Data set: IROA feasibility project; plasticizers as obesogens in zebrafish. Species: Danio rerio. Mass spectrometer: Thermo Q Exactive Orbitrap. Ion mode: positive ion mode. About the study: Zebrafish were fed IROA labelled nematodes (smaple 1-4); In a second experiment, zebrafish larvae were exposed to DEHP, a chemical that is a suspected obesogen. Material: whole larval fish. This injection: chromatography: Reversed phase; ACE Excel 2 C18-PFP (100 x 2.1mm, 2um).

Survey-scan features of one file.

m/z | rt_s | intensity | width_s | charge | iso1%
94.515 | 72 | 1.8e5 | 2 | - | -
152.002 | 72 | 1.5e5 | 2 | - | -
175.107 | 72 | 1.3e5 | 2 | - | -
128.986 | 72 | 1.2e5 | 2 | - | -
146.997 | 72 | 1.1e5 | 2 | - | -
130.526 | 72 | 1.1e5 | 2 | - | -
135.003 | 72 | 1.0e5 | 2 | - | -
190.963 | 72 | 9.4e4 | 2 | - | -
110.975 | 72 | 9.2e4 | 2 | - | -
165.007 | 72 | 8.5e4 | 2 | - | -
115.530 | 72 | 8.0e4 | 2 | - | -
216.018 | 72 | 5.8e4 | 2 | - | -
128.023 | 72 | 5.8e4 | 2 | - | -
97.991 | 72 | 5.8e4 | 83 | - | -
170.977 | 72 | 5.7e4 | 2 | - | -
185.984 | 72 | 5.0e4 | 2 | - | -
128.070 | 72 | 5.0e4 | 4 | - | -
104.022 | 72 | 4.9e4 | 2 | - | -
172.116 | 72 | 2.1e5 | 2 | 3 | 26
193.001 | 72 | 2.0e5 | 2 | - | -
128.951 | 72 | 4.6e4 | 35 | - | -
130.086 | 72 | 4.2e4 | 2 | - | -
257.670 | 72 | 5.9e4 | 3 | 2 | 32
127.039 | 72 | 5.5e4 | 3 | - | -
145.049 | 72 | 4.4e4 | 3 | - | -
515.143 | 73 | 7.5e4 | 5 | 2 | 54
212.103 | 73 | 5.8e4 | 2 | - | -
165.043 | 74 | 5.6e4 | 3 | - | -
146.117 | 74 | 2.4e5 | 2 | 1 | 8
141.065 | 74 | 4.5e4 | 2 | - | -
189.123 | 75 | 2.9e5 | 2 | 1 | 8
105.509 | 75 | 7.4e4 | 2 | - | -
117.017 | 75 | 8.6e4 | 2 | - | -
95.016 | 75 | 6.0e4 | 3 | - | -
90.549 | 75 | 4.7e4 | 8 | - | -
131.081 | 75 | 5.1e4 | 11 | - | -
145.035 | 76 | 1.2e5 | 63 | - | -
159.112 | 76 | 3.3e5 | 3 | 1 | 7
98.512 | 76 | 1.6e5 | 12 | - | -
236.110 | 76 | 1.3e5 | 3 | 1 | 16
147.112 | 76 | 6.7e4 | 3 | - | -
142.086 | 76 | 4.8e4 | 3 | - | -
256.128 | 76 | 4.2e4 | 3 | - | -
82.537 | 77 | 2.1e5 | 19 | - | -
265.137 | 77 | 6.1e4 | 3 | 1 | 16
201.620 | 77 | 4.5e4 | 4 | - | -
244.129 | 77 | 2.8e5 | 3 | - | -
273.154 | 77 | 1.4e5 | 3 | - | -
102.535 | 77 | 5.6e4 | 13 | - | -
90.504 | 77 | 5.3e4 | 36 | - | -
211.002 | 77 | 4.9e4 | 63 | - | -
233.112 | 77 | 4.4e4 | 3 | - | -
227.086 | 78 | 3.1e5 | 3 | 1 | 6
219.133 | 78 | 8.5e4 | 3 | - | -
112.050 | 78 | 6.7e4 | 3 | - | -
308.064 | 78 | 5.7e4 | 3 | - | -
162.998 | 78 | 3.1e5 | 93 | - | -
159.100 | 78 | 6.4e4 | 3 | - | -
233.124 | 79 | 1.0e5 | 3 | - | -
162.076 | 79 | 5.3e4 | 3 | - | -
164.994 | 80 | 4.9e4 | 100 | - | -
113.034 | 80 | 1.1e5 | 3 | - | -
126.027 | 80 | 4.2e4 | 10 | - | -
150.058 | 83 | 4.5e4 | 3 | - | -
244.129 | 84 | 7.9e4 | 4 | - | -
273.154 | 84 | 7.4e4 | 4 | - | -
134.045 | 84 | 2.3e5 | 4 | - | -
125.515 | 84 | 5.1e4 | 3 | - | -
137.023 | 85 | 1.5e5 | 3 | - | -
158.045 | 85 | 1.4e5 | 3 | 1 | 7
198.037 | 85 | 1.1e5 | 3 | 1 | 8
203.102 | 85 | 7.3e4 | 4 | - | -
82.026 | 86 | 1.2e5 | 159 | - | -
136.062 | 86 | 3.0e5 | 4 | 1 | 7
190.013 | 86 | 2.5e5 | 5 | - | -
107.070 | 86 | 7.8e4 | 3 | - | -
124.097 | 86 | 7.2e4 | 3 | - | -
325.088 | 87 | 1.8e5 | 3 | 1 | 12
291.116 | 87 | 5.7e4 | 4 | - | -
82.537 | 87 | 1.4e5 | 3 | - | -
153.054 | 87 | 1.4e5 | 3 | - | -
150.078 | 88 | 9.3e4 | 3 | 1 | 7
102.535 | 88 | 4.5e4 | 32 | - | -
173.092 | 89 | 1.2e5 | 3 | 1 | 12
130.602 | 89 | 6.5e4 | 3 | - | -
120.077 | 91 | 5.5e4 | 118 | - | -
82.537 | 92 | 1.2e5 | 4 | - | -
308.090 | 92 | 7.7e4 | 3 | 1 | 13
130.098 | 93 | 9.8e4 | 3 | - | -
169.061 | 94 | 1.9e5 | 3 | 1 | 10
124.063 | 94 | 1.5e5 | 3 | 1 | 6
266.073 | 94 | 6.1e4 | 3 | - | -
146.092 | 95 | 1.5e5 | 3 | 1 | 8
82.537 | 95 | 1.3e5 | 24 | - | -
210.075 | 96 | 4.8e4 | 3 | - | -
257.096 | 97 | 4.9e4 | 3 | - | -
129.055 | 97 | 7.8e4 | 3 | - | -
115.039 | 98 | 1.8e5 | 3 | 1 | 7
114.531 | 98 | 4.4e4 | 3 | - | -
113.060 | 99 | 1.9e5 | 5 | - | -
90.020 | 99 | 6.9e4 | 36 | - | -
172.108 | 100 | 5.7e4 | 7 | 2 | 23
125.032 | 100 | 1.8e5 | 3 | - | -
103.050 | 101 | 1.4e5 | 4 | 1 | 8
148.018 | 101 | 7.8e4 | 301 | - | -
349.053 | 103 | 1.9e5 | 4 | 1 | 13
89.071 | 103 | 9.0e4 | 4 | - | -
137.045 | 103 | 6.3e4 | 4 | - | -
223.522 | 103 | 4.4e4 | 3 | - | -
190.143 | 104 | 8.3e4 | 4 | 1 | 11
115.520 | 104 | 4.5e4 | 4 | - | -
84.044 | 104 | 4.4e4 | 5 | - | -
134.534 | 105 | 1.2e5 | 3 | - | -
109.029 | 105 | 5.4e4 | 3 | - | -
124.526 | 105 | 4.7e4 | 3 | - | -
152.031 | 105 | 1.2e5 | 3 | - | -
189.123 | 105 | 7.5e4 | 3 | - | -
155.031 | 105 | 5.4e4 | 4 | - | -
331.160 | 105 | 8.8e4 | 4 | - | -
270.998 | 106 | 1.2e5 | 3 | - | -
170.032 | 106 | 9.4e4 | 3 | - | -
252.988 | 106 | 9.1e4 | 3 | - | -
191.017 | 106 | 6.3e4 | 3 | - | -
162.024 | 107 | 5.7e4 | 3 | - | -
185.030 | 107 | 2.2e5 | 3 | 1 | 5
364.065 | 107 | 4.4e4 | 3 | - | -
129.055 | 108 | 5.2e4 | 4 | - | -
122.528 | 108 | 4.5e4 | 3 | - | -
193.623 | 108 | 1.3e5 | 9 | - | -
147.065 | 108 | 5.5e4 | 3 | - | -
150.519 | 109 | 8.1e4 | 4 | - | -
386.239 | 109 | 7.6e4 | 3 | 1 | 23
145.513 | 110 | 1.1e5 | 4 | - | -
157.026 | 110 | 6.1e4 | 3 | - | -
158.030 | 110 | 5.0e4 | 3 | - | -
317.051 | 110 | 1.8e5 | 2 | - | -
129.018 | 110 | 1.7e5 | 4 | - | -
210.061 | 110 | 1.4e5 | 4 | - | -
435.047 | 110 | 1.4e5 | 3 | - | -
255.011 | 110 | 1.2e5 | 4 | - | -
147.029 | 110 | 7.6e4 | 4 | - | -
151.042 | 110 | 7.5e4 | 3 | - | -
175.024 | 110 | 6.4e4 | 3 | - | -
232.076 | 110 | 5.5e4 | 4 | - | -
283.007 | 110 | 2.9e5 | 4 | - | -
293.999 | 110 | 2.6e5 | 4 | 1 | 5
215.017 | 110 | 2.2e5 | 3 | - | -
419.083 | 110 | 1.6e5 | 2 | - | -
133.032 | 110 | 1.5e5 | 4 | - | -
237.011 | 110 | 1.3e5 | 3 | - | -
149.024 | 110 | 1.1e5 | 6 | - | -
215.078 | 110 | 1.0e5 | 4 | - | -
72.007 | 110 | 9.5e4 | 4 | - | -
244.112 | 110 | 9.4e4 | 2 | - | -
226.014 | 110 | 8.7e4 | 3 | 1 | 15
136.039 | 110 | 5.9e4 | 3 | - | -
180.040 | 110 | 5.5e4 | 3 | - | -
116.024 | 110 | 2.6e5 | 3 | 1 | 9
137.015 | 110 | 9.2e4 | 4 | - | -
126.514 | 110 | 9.0e4 | 4 | - | -
194.524 | 110 | 8.7e4 | 3 | - | -
154.518 | 110 | 7.3e4 | 3 | - | -
278.027 | 110 | 7.1e4 | 4 | - | -
140.534 | 110 | 7.1e4 | 4 | - | -
176.998 | 110 | 7.0e4 | 4 | - | -
146.020 | 110 | 6.9e4 | 4 | - | -
297.971 | 110 | 6.5e4 | 4 | - | -
217.526 | 110 | 6.4e4 | 3 | - | -
116.013 | 110 | 4.9e4 | 4 | - | -
210.039 | 110 | 4.5e4 | 2 | - | -
121.072 | 111 | 1.3e5 | 30 | - | -
243.018 | 111 | 1.0e5 | 4 | - | -
128.009 | 111 | 8.6e4 | 4 | - | -
237.000 | 111 | 7.1e4 | 4 | - | -
451.021 | 111 | 4.3e4 | 3 | - | -
236.110 | 111 | 1.1e5 | 4 | 1 | 16
247.998 | 111 | 7.0e4 | 5 | - | -
244.129 | 111 | 2.3e5 | 5 | - | -
128.107 | 111 | 5.6e4 | 4 | - | -
150.055 | 112 | 5.2e4 | 3 | - | -
168.065 | 112 | 1.7e5 | 3 | - | -
187.611 | 113 | 4.8e4 | 4 | - | -
247.128 | 114 | 5.1e4 | 3 | - | -
273.652 | 116 | 2.2e5 | 5 | 1 | 7
175.107 | 116 | 2.2e5 | 3 | 1 | 9
274.155 | 117 | 6.7e4 | 5 | - | -
182.104 | 118 | 1.6e5 | 4 | 1 | 8
138.043 | 118 | 1.3e5 | 3 | - | -
183.051 | 118 | 7.1e4 | 3 | - | -
126.524 | 118 | 6.0e4 | 3 | - | -
220.997 | 118 | 4.3e4 | 3 | - | -
175.002 | 119 | 2.2e5 | 5 | 1 | 7
82.537 | 121 | 1.0e5 | 43 | - | -
93.037 | 121 | 5.3e4 | 5 | - | -
75.026 | 122 | 6.4e4 | 4 | - | -
117.055 | 124 | 8.9e4 | 3 | - | -
187.108 | 128 | 1.2e5 | 5 | 1 | 9
205.118 | 129 | 7.4e4 | 4 | - | -
244.129 | 129 | 6.0e4 | 4 | - | -
126.027 | 130 | 4.8e4 | 12 | - | -
